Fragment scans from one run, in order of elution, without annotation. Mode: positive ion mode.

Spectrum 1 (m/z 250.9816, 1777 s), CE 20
196.966 55
223.976 100
241.987 76

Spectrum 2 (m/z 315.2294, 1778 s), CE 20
91.053 100
315.232 67

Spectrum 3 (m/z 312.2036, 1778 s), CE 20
91.054 100

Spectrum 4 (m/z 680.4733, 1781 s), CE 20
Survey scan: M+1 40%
607.396 22
663.453 100
664.457 65

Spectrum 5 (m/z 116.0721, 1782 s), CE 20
72.081 100

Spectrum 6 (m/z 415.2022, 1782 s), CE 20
119.086 100

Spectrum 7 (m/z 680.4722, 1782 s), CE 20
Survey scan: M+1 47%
607.396 21
663.456 100
664.456 41

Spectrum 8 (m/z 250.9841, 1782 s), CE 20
196.966 57
223.976 78
241.987 100

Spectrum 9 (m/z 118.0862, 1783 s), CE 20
72.080 100

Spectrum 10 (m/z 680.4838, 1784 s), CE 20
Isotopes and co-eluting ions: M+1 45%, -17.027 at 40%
663.453 100
664.457 52

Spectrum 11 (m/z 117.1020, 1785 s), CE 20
72.081 100

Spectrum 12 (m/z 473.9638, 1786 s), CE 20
473.955 100

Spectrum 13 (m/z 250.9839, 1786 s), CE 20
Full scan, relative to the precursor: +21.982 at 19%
196.965 48
223.975 83
241.986 100
250.987 64

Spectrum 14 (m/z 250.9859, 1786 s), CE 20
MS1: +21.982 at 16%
196.965 58
223.976 100
241.987 92

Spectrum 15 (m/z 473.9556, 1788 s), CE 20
464.959 98
473.956 100

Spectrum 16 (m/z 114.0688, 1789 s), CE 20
70.066 100

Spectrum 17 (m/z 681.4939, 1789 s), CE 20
607.388 20
663.453 100
664.462 56

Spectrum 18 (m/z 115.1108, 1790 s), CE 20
72.081 100

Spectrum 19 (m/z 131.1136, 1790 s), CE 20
73.065 100
86.097 55

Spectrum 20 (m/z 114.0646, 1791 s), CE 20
70.065 100

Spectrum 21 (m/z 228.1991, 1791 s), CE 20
81.070 63
83.085 61
95.085 100
109.101 63

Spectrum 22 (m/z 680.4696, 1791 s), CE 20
607.393 24
663.452 100
664.456 51

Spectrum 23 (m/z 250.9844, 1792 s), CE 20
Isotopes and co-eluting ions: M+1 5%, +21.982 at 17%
196.965 48
223.975 100
241.987 81
250.986 49

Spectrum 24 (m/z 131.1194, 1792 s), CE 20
73.065 100
86.096 51

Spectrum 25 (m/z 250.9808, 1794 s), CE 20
196.965 38
223.976 100
241.988 79

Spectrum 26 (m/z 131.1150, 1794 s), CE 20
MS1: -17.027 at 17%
73.065 100
86.096 94

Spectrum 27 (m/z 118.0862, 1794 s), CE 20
72.081 100

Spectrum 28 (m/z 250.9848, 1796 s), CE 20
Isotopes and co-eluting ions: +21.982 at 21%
196.966 55
223.976 100
241.987 56
250.988 56

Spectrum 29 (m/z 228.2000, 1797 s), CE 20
67.054 77
69.070 45
81.070 58
83.086 56
95.085 100
109.103 59
175.148 55

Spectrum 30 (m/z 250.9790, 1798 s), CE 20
196.965 81
223.976 100
241.988 71

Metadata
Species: Homo sapiens
Mass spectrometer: Bruker Impact II QqTOF
Clinical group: compensated NAFLD-related cirrhosis
Method: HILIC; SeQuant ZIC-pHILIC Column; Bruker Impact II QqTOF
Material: serum
Sample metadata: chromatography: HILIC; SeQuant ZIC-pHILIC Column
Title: Cirrhosis-related metabolomics study
